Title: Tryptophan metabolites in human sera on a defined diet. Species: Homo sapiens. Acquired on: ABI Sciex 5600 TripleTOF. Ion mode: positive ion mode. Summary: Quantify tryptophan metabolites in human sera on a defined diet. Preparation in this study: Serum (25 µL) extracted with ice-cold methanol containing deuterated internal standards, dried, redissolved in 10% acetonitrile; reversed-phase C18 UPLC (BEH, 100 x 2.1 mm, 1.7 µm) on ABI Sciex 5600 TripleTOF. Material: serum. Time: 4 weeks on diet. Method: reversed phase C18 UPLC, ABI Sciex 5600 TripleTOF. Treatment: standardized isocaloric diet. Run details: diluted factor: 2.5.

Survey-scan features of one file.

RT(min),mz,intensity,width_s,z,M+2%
7.97,61.011,1.3e2,126,-,-
7.97,213.171,7.7e1,46,-,-
7.97,125.997,7.1e1,34,-,-
7.97,155.085,6.1e1,30,-,-
7.97,155.017,6.1e1,51,-,-
8.01,185.134,4.0e2,14,-,-
8.01,186.975,3.8e2,48,-,-
8.01,383.311,3.4e2,18,-,-
8.01,187.078,2.3e2,32,-,-
8.01,258.916,2.0e2,14,-,-
8.01,145.062,1.9e2,28,-,-
8.01,267.188,1.9e2,14,-,-
8.01,94.973,1.8e2,41,-,-
8.01,200.095,1.8e2,21,-,-
8.01,141.000,1.6e2,21,-,-
8.01,325.203,1.5e2,14,-,-
8.01,86.104,1.4e2,9,-,-
8.01,155.096,1.4e2,28,-,-
8.01,110.018,1.2e2,32,-,-
8.01,153.070,1.1e2,23,-,-
8.01,172.009,1.1e2,14,-,-
8.01,96.053,1.0e2,25,-,-
8.01,182.980,1.0e2,39,-,-
8.01,99.957,9.0e1,62,-,-
8.01,83.946,6.8e1,28,-,-
8.01,111.973,5.6e1,28,-,-
8.05,109.110,7.1e2,9,-,-
8.05,155.122,4.5e2,12,-,-
8.05,84.966,2.3e2,60,-,-
8.05,255.148,6.6e1,18,-,-
8.09,97.971,3.5e2,37,-,-
8.09,199.115,3.4e2,7,-,-
8.09,119.096,1.8e2,14,-,-
8.09,101.972,1.8e2,14,-,-
8.09,272.065,1.1e2,23,-,-
8.09,261.140,7.5e1,14,-,-
8.13,227.152,5.5e2,16,-,-
8.13,55.937,2.6e2,64,-,-
8.13,72.942,2.3e2,46,-,-
8.13,305.193,1.5e2,23,-,-
8.13,275.919,1.0e2,11,-,-
8.13,135.092,7.5e1,41,-,-
8.13,113.117,5.8e1,30,-,-
8.17,267.150,7.1e2,18,-,-
8.17,153.142,4.3e2,9,-,-
8.17,135.129,3.7e2,7,-,-
8.17,163.129,2.6e2,9,-,-
8.17,141.003,1.8e2,41,-,-
8.17,181.141,1.8e2,18,-,-
8.17,223.932,6.6e1,14,-,-
8.17,174.097,5.8e1,16,-,-
8.20,283.186,2.9e2,14,-,-
8.20,353.358,1.8e2,46,-,-
8.20,128.081,7.9e1,23,-,-
8.24,179.124,1.3e2,41,-,-
8.28,197.137,5.8e2,16,-,-
8.36,157.138,3.6e2,7,-,-
8.36,121.112,3.4e2,9,-,-
8.40,278.205,5.9e2,9,-,-
8.40,227.154,3.0e2,25,-,-
8.40,449.325,2.6e2,14,-,-
8.40,256.220,2.4e2,14,-,-
8.40,489.223,1.5e2,16,-,-
8.40,336.169,1.2e2,34,-,-
8.40,171.014,1.1e2,51,-,-
8.40,140.000,9.0e1,62,-,-
8.40,197.933,6.5e1,18,-,-
8.43,249.138,4.1e2,12,-,-
8.43,208.965,2.7e2,46,-,-
8.43,191.126,2.2e2,14,-,-
8.43,167.933,9.4e1,16,-,-
8.43,271.292,7.1e1,18,-,-
8.51,194.137,2.9e2,23,-,-
8.51,139.089,2.3e2,9,-,-
8.51,111.089,2.2e2,14,-,-
8.51,182.979,7.3e1,23,-,-
8.51,184.905,7.1e1,11,-,-
8.55,205.108,2.8e2,16,-,-
8.55,197.138,2.6e2,7,-,-
8.55,141.972,2.6e2,21,-,-
8.55,309.264,2.5e2,18,-,-
8.55,143.972,2.3e2,30,-,-
8.55,371.361,2.2e2,14,-,-
8.55,137.109,2.2e2,18,-,-
8.55,126.069,2.0e2,11,-,-
8.55,239.263,1.8e2,9,-,-
8.55,253.208,1.7e2,46,-,-
8.55,277.172,1.7e2,18,-,-
8.55,239.154,1.6e2,21,-,-
8.55,311.184,1.4e2,14,-,-
8.55,444.372,1.3e2,18,-,-
8.55,107.958,1.3e2,9,-,-
8.55,154.983,1.3e2,14,-,-
8.55,135.057,8.4e1,25,-,-
8.55,175.130,8.2e1,23,-,-
8.59,220.204,1.8e2,60,-,-
8.59,97.961,1.7e2,21,-,-
8.59,263.155,1.6e2,41,-,-
8.59,144.116,1.0e2,23,-,-
8.59,85.001,7.8e1,122,-,-
